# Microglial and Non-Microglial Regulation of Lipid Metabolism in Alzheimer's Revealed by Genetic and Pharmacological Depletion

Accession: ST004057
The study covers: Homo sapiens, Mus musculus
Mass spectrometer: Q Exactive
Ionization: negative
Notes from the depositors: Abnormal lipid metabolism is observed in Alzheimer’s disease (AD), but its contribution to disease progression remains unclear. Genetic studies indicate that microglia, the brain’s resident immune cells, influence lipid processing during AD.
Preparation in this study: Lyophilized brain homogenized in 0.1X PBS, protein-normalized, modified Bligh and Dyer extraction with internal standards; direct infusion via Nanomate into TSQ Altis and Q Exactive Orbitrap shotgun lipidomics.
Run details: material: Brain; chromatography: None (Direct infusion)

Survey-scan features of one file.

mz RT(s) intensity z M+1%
902.929 151 4.5e4 - -
501.964 151 4.4e4 - -
858.942 151 4.4e4 - -
575.944 151 4.4e4 - -
892.946 151 4.4e4 - -
686.854 151 4.2e4 - -
702.945 151 4.2e4 - -
805.937 151 4.2e4 - -
755.941 151 5.9e4 - -
784.948 151 4.9e4 - -
624.970 151 4.0e4 - -
692.957 151 3.8e4 - -
950.931 151 3.7e4 - -
560.400 152 5.9e4 - -
544.369 152 4.6e4 - -
802.938 152 5.6e4 - -
842.947 152 3.8e4 - -
818.933 153 5.2e4 - -
744.950 153 4.8e4 - -
918.830 153 4.0e4 - -
604.513 153 4.0e4 - -
684.955 153 4.0e4 - -
900.935 153 3.8e4 - -
694.953 153 3.8e4 - -
958.937 153 6.0e4 - -
520.949 153 4.5e4 - -
740.959 153 4.0e4 - -
740.496 154 5.8e4 - -
546.311 154 4.2e4 - -
738.386 155 5.4e4 - -
833.643 155 5.2e4 - -
864.565 156 4.8e4 - -
878.493 156 4.5e4 - -
681.440 156 4.5e4 - -
656.572 156 4.1e4 - -
737.532 156 6.4e4 - -
975.917 156 6.2e4 - -
782.562 156 6.2e4 - -
569.440 156 6.0e4 - -
610.448 156 5.4e4 - -
902.517 156 5.3e4 - -
754.493 156 4.5e4 - -
895.484 156 4.3e4 - -
834.571 156 4.1e4 - -
908.636 157 5.8e4 - -
693.441 157 5.4e4 - -
872.590 157 5.4e4 - -
610.955 158 6.4e4 - -
758.931 158 6.0e4 - -
570.962 158 6.0e4 - -
720.856 158 5.3e4 - -
700.966 158 2.9e4 - -
886.938 159 5.1e4 - -
971.920 159 5.1e4 - -
970.937 159 4.7e4 - -
918.830 159 4.1e4 - -
790.955 159 4.0e4 - -
520.949 159 4.0e4 - -
524.977 159 3.6e4 - -
887.923 159 3.6e4 - -
600.973 159 3.2e4 - -
560.399 160 5.6e4 - -
990.942 160 4.9e4 - -
808.946 160 3.9e4 - -
702.945 160 3.7e4 - -
887.844 161 5.9e4 - -
544.369 161 5.7e4 - -
510.961 161 5.6e4 - -
892.945 161 4.9e4 - -
518.970 161 6.3e4 - -
670.955 163 6.4e4 - -
988.839 163 4.8e4 - -
721.500 163 4.5e4 - -
821.465 163 4.5e4 - -
626.525 163 3.8e4 - -
942.941 163 6.1e4 - -
910.548 163 6.1e4 - -
780.407 163 4.9e4 - -
958.936 163 4.7e4 - -
741.938 163 4.1e4 - -
850.519 164 6.4e4 - -
602.968 164 6.3e4 - -
819.547 164 5.5e4 - -
662.535 164 5.4e4 - -
685.587 164 4.1e4 - -
643.444 164 6.3e4 - -
903.601 164 5.9e4 - -
781.473 164 5.3e4 - -
814.719 164 4.9e4 - -
887.843 165 5.0e4 - -
884.444 165 4.1e4 - -
817.611 165 5.9e4 - -
891.923 165 3.3e4 - -
876.482 166 4.7e4 - -
593.448 167 5.7e4 - -
570.962 167 5.4e4 - -
861.592 167 5.2e4 - -
834.568 167 4.3e4 - -
681.440 167 6.3e4 - -
693.441 167 5.7e4 - -
